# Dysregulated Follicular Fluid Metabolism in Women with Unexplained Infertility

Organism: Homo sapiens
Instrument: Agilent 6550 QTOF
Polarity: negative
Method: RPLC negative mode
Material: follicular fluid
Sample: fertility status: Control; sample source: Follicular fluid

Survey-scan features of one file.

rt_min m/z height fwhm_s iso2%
6.95 326.9835 1.7e3 52 -
6.95 491.2767 1.5e3 15 -
6.95 327.1553 1.4e3 69 -
6.95 335.2132 1.2e3 29 -
6.95 567.2248 1.1e3 32 -
6.95 405.1432 1.1e3 62 -
6.95 226.9888 1.1e3 10 -
6.95 186.9924 1.1e3 17 -
6.95 489.0859 1.1e3 46 -
6.95 993.4189 8.9e2 58 -
6.95 460.1941 6.7e2 18 -
6.96 322.9837 2.0e3 64 -
6.96 409.1578 1.8e3 85 -
6.96 569.2368 1.8e3 34 -
6.96 134.0692 1.2e3 34 -
6.96 529.0018 1.2e3 19 -
6.96 541.0089 1.2e3 31 -
6.96 563.0061 1.1e3 41 -
6.96 174.9954 8.1e2 46 -
6.96 598.9951 7.6e2 23 -
6.96 949.4288 6.3e2 20 -
6.96 174.9246 5.7e2 20 -
7.01 464.2897 3.8e3 31 -
7.01 164.9197 2.0e3 15 -
7.01 434.9848 1.9e3 13 -
7.01 174.9512 1.7e3 132 -
7.01 384.9865 1.6e3 38 -
7.01 308.9858 1.5e3 27 -
7.01 327.2098 1.5e3 103 -
7.01 312.9916 1.4e3 13 -
7.01 294.9801 1.2e3 67 -
7.01 309.2000 1.2e3 67 -
7.01 193.0820 1.1e3 63 -
7.01 141.8858 1.1e3 118 -
7.01 237.0853 8.8e2 37 -
7.01 118.0262 7.4e2 21 -
7.01 397.2636 7.0e2 16 -
7.01 571.2417 6.1e2 16 -
7.02 158.8415 3.3e3 315 -
7.02 350.9860 2.1e3 127 -
7.02 330.9849 1.9e3 16 -
7.02 286.9857 1.8e3 64 -
7.02 370.9807 1.7e3 18 -
7.02 314.9831 1.5e3 64 -
7.02 531.0026 1.4e3 36 -
7.02 236.9887 1.4e3 25 -
7.02 377.2471 1.2e3 25 -
7.02 947.4250 1.1e3 25 -
7.02 208.9791 9.7e2 18 -
7.06 304.9787 2.9e3 38 -
7.06 292.9816 2.1e3 15 -
7.06 446.9906 1.7e3 47 -
7.06 302.9799 1.7e3 59 -
7.06 298.9843 1.6e3 73 -
7.06 284.9857 1.6e3 76 -
7.06 223.1637 1.5e3 39 -
7.06 493.0011 1.5e3 38 -
7.06 240.9829 1.4e3 60 -
7.06 465.1631 1.3e3 14 -
7.06 506.9939 1.3e3 55 -
7.06 252.9838 1.3e3 122 -
7.06 555.0011 1.1e3 40 -
7.06 347.1841 1.0e3 15 -
7.06 514.2717 9.7e2 43 -
7.06 312.2184 9.7e2 37 -
7.06 206.9830 8.9e2 79 -
7.06 128.9919 8.6e2 20 -
7.10 318.9832 2.3e3 125 -
7.10 414.9880 2.1e3 58 -
7.10 382.9892 2.0e3 54 -
7.10 310.9834 1.6e3 72 -
7.10 320.9812 1.4e3 31 -
7.10 246.9891 1.1e3 35 -
7.10 125.8682 1.1e3 118 -
7.10 182.9816 1.0e3 20 -
7.10 238.9899 9.8e2 58 -
7.10 178.0583 9.4e2 20 -
7.10 283.1857 8.4e2 18 -
7.10 220.9999 6.4e2 24 -
7.14 482.9972 1.9e3 33 -
7.14 163.8356 1.8e3 123 -
7.14 170.9823 1.7e3 136 -
7.14 442.9916 1.6e3 43 -
7.14 991.4031 1.5e3 39 -
7.14 130.9857 1.3e3 23 -
7.14 963.4533 1.1e3 27 -
7.14 198.9721 1.0e3 10 -
7.14 349.1977 9.9e2 32 -
7.14 159.8534 9.5e2 18 -
7.14 405.1362 9.0e2 28 -
7.14 198.9954 8.3e2 35 -
7.14 234.9834 7.0e2 14 -
7.19 342.9797 2.6e3 100 -
7.19 336.9835 2.3e3 91 -
7.19 128.8860 2.1e3 84 -
7.19 298.9853 2.0e3 98 -
7.19 232.9800 1.6e3 113 -
7.19 545.0174 1.4e3 65 -
7.19 282.9752 1.4e3 16 -
7.19 199.1641 1.4e3 38 -
7.19 468.2764 1.3e3 18 -
7.19 178.9843 1.2e3 34 -
7.19 186.9965 1.2e3 39 -
7.19 212.9924 1.2e3 43 -
7.19 166.9192 1.1e3 101 -
7.19 283.2582 9.7e2 118 -
7.19 209.8291 9.1e2 61 -
7.19 170.8654 8.9e2 120 -
7.19 428.2090 8.9e2 33 -
7.24 229.8749 4.1e3 158 -
7.24 479.2467 3.1e3 59 -
7.24 977.4274 3.1e3 36 27
7.24 304.9802 2.9e3 90 -
7.24 348.9834 2.7e3 151 -
7.24 426.9760 2.5e3 19 -
7.24 452.9879 2.3e3 67 -
7.24 390.9869 2.2e3 88 -
7.24 216.9836 2.2e3 104 -
7.24 468.9961 2.0e3 35 -
7.24 478.9985 1.8e3 16 -
7.24 200.7995 1.5e3 104 -
7.24 262.9893 1.3e3 81 -
7.24 256.9820 1.2e3 55 -
7.24 202.9887 1.1e3 42 -
7.24 617.0046 8.4e2 24 -
7.24 172.8307 7.6e2 39 -
7.30 394.9881 2.7e3 25 -
7.30 156.8900 2.5e3 107 -
7.30 487.0006 2.4e3 42 -
7.30 434.9889 2.2e3 42 -
7.30 322.9874 2.2e3 12 -
7.30 154.9877 1.4e3 137 -
7.30 252.9873 1.3e3 33 -
7.30 270.9800 1.3e3 62 -
7.30 222.9900 1.0e3 22 -
7.30 471.1469 8.0e2 30 -
7.33 427.2068 3.2e3 50 -
7.33 474.2273 2.7e3 36 -
7.33 316.9776 2.4e3 91 -
7.33 370.9809 1.7e3 67 -
7.33 516.9960 1.6e3 45 -
7.33 260.9856 1.2e3 74 -
7.33 208.9984 8.7e2 45 -
7.33 164.9878 6.6e2 15 -
7.39 424.2358 3.3e3 31 -
7.39 384.9832 2.6e3 114 -
7.39 402.9863 2.2e3 130 -
7.39 334.9846 1.9e3 80 -
7.39 230.9794 1.7e3 26 -
7.39 332.9835 1.5e3 92 -
7.39 497.2773 1.5e3 67 -
7.39 320.9853 1.4e3 15 -
7.39 975.4145 1.3e3 23 -
7.39 272.9870 1.3e3 46 -
7.39 385.1988 1.0e3 51 -
7.43 368.9836 3.0e3 157 -
7.43 396.9837 3.0e3 125 -
7.43 466.9900 2.0e3 32 -
7.43 520.9938 1.9e3 39 -
7.43 344.9806 1.7e3 72 -
7.43 540.9982 1.3e3 41 -
7.43 225.1800 1.3e3 14 -
7.43 194.9837 1.3e3 111 -
7.43 607.0063 1.2e3 34 -
7.43 208.9814 1.0e3 23 -
7.43 373.1918 7.2e2 19 -
7.49 374.9815 3.3e3 118 -
7.49 362.9874 2.7e3 155 -
7.49 356.9835 2.7e3 166 -
7.49 484.9907 2.5e3 72 -
7.49 298.2665 2.1e3 23 -
7.49 345.1917 2.0e3 62 -
7.49 476.9945 2.0e3 63 -
7.49 302.9826 2.0e3 122 -
7.49 460.9933 1.9e3 81 -
7.49 248.9856 1.8e3 117 -
7.49 310.9819 1.7e3 53 -
7.49 341.1693 1.6e3 46 -
7.49 306.9837 1.6e3 58 -
7.49 226.9899 1.1e3 36 -
7.49 347.1821 9.7e2 12 -
7.49 168.9864 9.5e2 45 -
7.49 103.9167 8.5e2 20 -
7.49 200.9925 8.2e2 35 -
7.49 604.2436 8.1e2 22 -
7.53 508.2496 3.6e3 29 -
7.53 440.9869 2.9e3 153 -
7.53 414.9847 2.3e3 99 -
7.53 502.9922 1.9e3 60 -
7.53 308.9887 1.8e3 34 -
7.53 338.9832 1.8e3 41 -
7.53 230.9846 1.7e3 37 -
7.53 561.0017 1.6e3 26 -
7.53 300.9887 1.6e3 29 -
7.53 230.8759 1.6e3 85 -
7.53 566.2134 1.2e3 14 -
7.53 224.9885 1.1e3 37 -
7.53 202.9853 1.0e3 50 -
7.53 244.9969 9.8e2 19 -
7.53 425.1952 9.3e2 20 -
